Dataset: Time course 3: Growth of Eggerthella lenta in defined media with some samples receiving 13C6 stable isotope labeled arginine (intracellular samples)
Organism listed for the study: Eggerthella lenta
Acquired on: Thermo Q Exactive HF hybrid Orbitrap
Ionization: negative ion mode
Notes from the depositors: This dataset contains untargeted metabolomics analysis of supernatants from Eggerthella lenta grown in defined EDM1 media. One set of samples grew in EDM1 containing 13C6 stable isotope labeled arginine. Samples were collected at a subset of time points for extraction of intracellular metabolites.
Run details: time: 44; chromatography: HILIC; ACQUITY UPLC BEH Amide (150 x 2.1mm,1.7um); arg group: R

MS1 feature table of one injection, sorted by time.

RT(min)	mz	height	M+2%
8.65	251.966	1.3e4	-
8.65	159.887	1.2e4	-
8.66	129.976	1.0e5	-
8.66	136.892	6.4e4	-
8.66	163.897	6.2e4	-
8.66	132.868	5.3e4	-
8.66	197.963	5.1e4	-
8.66	273.891	5.0e4	-
8.66	316.909	3.4e4	-
8.66	258.916	3.3e4	-
8.66	146.969	2.7e4	-
8.66	131.046	2.4e4	-
8.66	102.957	2.3e4	-
8.66	180.973	2.0e4	-
8.66	187.861	1.9e4	-
8.66	192.900	1.8e4	-
8.66	240.871	1.7e4	-
8.66	232.945	1.4e4	-
8.66	101.981	1.4e4	-
8.66	335.892	1.3e4	-
8.66	256.846	1.2e4	-
8.66	160.842	1.2e4	-
8.67	213.880	1.5e5	-
8.67	177.903	7.5e4	-
8.67	215.877	5.7e4	-
8.67	214.880	3.8e4	-
8.67	181.947	3.0e4	-
8.67	326.904	2.7e4	-
8.67	207.919	2.2e4	-
8.67	165.895	2.2e4	-
8.67	229.901	1.9e4	-
8.67	153.869	1.6e4	-
8.67	294.831	1.5e4	-
8.67	285.909	1.5e4	-
8.67	178.903	1.2e4	-
8.67	63.993	1.2e4	-
8.67	155.866	1.2e4	-
8.69	130.051	1.5e5	-
8.69	273.070	3.6e4	-
8.69	304.002	2.6e4	-
8.69	305.008	2.4e4	-
8.69	90.934	2.0e4	-
8.69	159.939	1.9e4	-
8.69	119.908	1.8e4	-
8.69	98.949	1.8e4	-
8.69	212.017	1.5e4	-
8.69	257.857	1.3e4	-
8.70	233.930	1.6e5	-
8.70	266.005	9.8e4	-
8.70	236.015	9.4e4	-
8.70	168.028	7.9e4	-
8.70	285.964	6.5e4	-
8.70	390.871	6.3e4	-
8.70	147.043	4.5e4	-
8.70	313.958	4.1e4	-
8.70	204.005	3.6e4	-
8.70	171.911	3.1e4	-
8.70	142.944	3.1e4	-
8.70	253.006	3.0e4	-
8.70	204.932	2.7e4	-
8.70	221.903	2.6e4	-
8.70	436.988	2.5e4	-
8.70	287.987	2.4e4	-
8.70	247.971	2.0e4	-
8.70	297.942	1.8e4	-
8.70	246.927	1.6e4	-
8.70	164.035	1.5e4	-
8.71	201.981	1.4e5	-
8.71	186.934	7.1e4	-
8.71	231.997	6.7e4	-
8.71	231.864	5.9e4	-
8.71	231.918	4.7e4	-
8.71	231.921	3.8e4	-
8.71	157.931	3.8e4	-
8.71	249.922	2.6e4	-
8.71	267.953	2.0e4	-
8.71	143.916	1.4e4	-
8.71	194.947	1.2e4	-
8.73	165.019	2.6e4	-
8.73	147.927	2.0e4	-
8.73	117.042	1.7e4	-
8.74	275.014	3.2e4	-
8.74	259.105	3.1e4	-
8.75	372.170	1.1e5	-
8.75	165.041	1.8e4	-
8.77	130.051	1.6e5	-
8.77	87.297	1.0e5	-
8.77	174.737	7.6e4	-
8.77	173.444	7.4e4	-
8.77	87.298	7.0e4	-
8.77	114.056	5.2e4	-
8.77	132.923	3.1e4	-
8.77	231.870	3.1e4	-
8.77	213.014	2.0e4	-
8.77	238.081	2.0e4	-
8.77	213.073	1.7e4	-
8.77	288.081	1.6e5	-
8.77	220.094	6.0e4	-
8.77	71.014	3.1e4	-
8.77	359.028	2.5e4	-
